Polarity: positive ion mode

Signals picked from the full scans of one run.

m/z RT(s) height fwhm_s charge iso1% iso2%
676.655 962 7.4e1 8 - - -
690.648 962 6.9e1 9 - - -
673.615 962 5.7e1 5 - - -
217.107 962 5.1e1 6 - - -
365.283 962 5.1e1 4 - - -
613.506 963 8.5e1 15 - - -
684.579 963 8.0e1 6 - - -
515.417 963 7.5e1 9 - - -
617.565 963 6.5e1 3 - - -
483.454 963 5.9e1 5 - - -
681.423 963 5.4e1 4 - - -
791.559 963 5.2e1 4 - - -
556.567 963 4.9e1 12 - - -
626.555 964 1.1e2 3 - - -
619.577 964 1.1e2 17 - - -
558.479 964 1.1e2 6 - - -
525.508 964 9.7e1 6 - - -
426.386 964 9.5e1 13 - - -
493.437 964 9.2e1 21 - - -
504.434 964 9.1e1 7 - - -
421.339 964 7.6e1 4 - - -
419.323 964 6.0e1 5 - - -
448.370 964 5.1e1 3 - - -
583.588 964 4.4e1 7 - - -
692.689 964 3.9e1 6 - - -
811.475 964 1.0e2 5 1 63 -
806.524 964 9.9e1 5 1 61 -
789.501 964 7.7e1 5 - - -
422.357 964 6.7e1 6 - - -
462.390 964 5.1e1 3 - - -
834.607 964 4.5e1 4 - - -
587.488 965 9.8e1 8 - - -
662.630 965 9.5e1 9 - - -
607.572 965 9.2e1 8 - - -
811.487 965 8.9e1 4 - - -
541.533 965 7.3e1 5 - - -
380.318 965 7.0e1 6 - - -
704.677 965 5.6e1 12 - - -
407.335 965 4.3e1 10 - - -
711.581 965 4.0e1 6 - - -
410.343 965 1.3e2 19 - - -
529.416 965 1.2e2 18 - - -
612.511 965 1.2e2 9 - - -
549.495 965 1.2e2 8 - - -
563.517 965 1.1e2 3 - - -
656.552 965 1.1e2 2 - - -
487.369 965 1.0e2 4 - - -
447.351 965 9.9e1 6 - - -
674.619 965 9.0e1 7 - - -
391.284 965 8.7e1 17 - - -
453.393 965 8.6e1 15 - - -
540.434 965 7.7e1 3 - - -
471.361 965 6.0e1 7 - - -
474.378 965 5.7e1 5 - - -
712.603 965 5.7e1 4 - - -
528.531 965 5.0e1 3 - - -
577.373 965 4.9e1 4 - - -
696.623 965 4.2e1 4 - - -
589.526 966 1.1e2 11 - - -
507.449 966 9.9e1 9 - - -
543.432 966 9.4e1 8 - - -
601.515 966 9.2e1 6 - - -
491.415 966 8.6e1 9 - - -
503.410 966 7.6e1 6 - - -
569.569 966 6.3e1 14 - - -
619.421 966 4.0e1 4 - - -
537.497 966 1.2e2 16 - - -
660.618 966 8.6e1 17 - - -
628.562 966 7.6e1 3 - - -
502.414 966 6.7e1 10 - - -
500.391 966 5.5e1 13 - - -
647.606 966 5.3e1 14 - - -
397.331 966 5.3e1 9 - - -
402.285 966 4.8e1 7 - - -
525.395 966 4.3e1 5 - - -
467.411 967 8.2e1 5 - - -
475.386 967 7.8e1 17 - - -
633.577 967 7.5e1 5 - - -
436.375 967 7.1e1 18 - - -
439.385 967 6.9e1 6 - - -
448.376 967 5.2e1 5 - - -
392.289 967 4.4e1 8 - - -
389.281 967 4.1e1 4 - - -
567.550 967 1.1e2 20 - - -
465.399 967 9.2e1 10 - - -
493.430 967 7.9e1 10 - - -
429.314 967 6.6e1 10 - - -
569.463 967 5.7e1 6 - - -
419.317 967 5.1e1 3 - - -
509.353 967 3.7e1 5 - - -
327.252 967 3.6e1 4 - - -
547.479 968 1.1e2 16 - - -
702.511 968 1.1e2 3 1 61 -
584.472 968 1.0e2 5 - - -
549.506 968 9.8e1 4 - - -
557.446 968 8.4e1 4 - - -
437.373 968 7.7e1 4 - - -
654.570 968 7.4e1 7 - - -
649.620 968 6.0e1 6 - - -
102.086 968 5.9e1 9 - - -
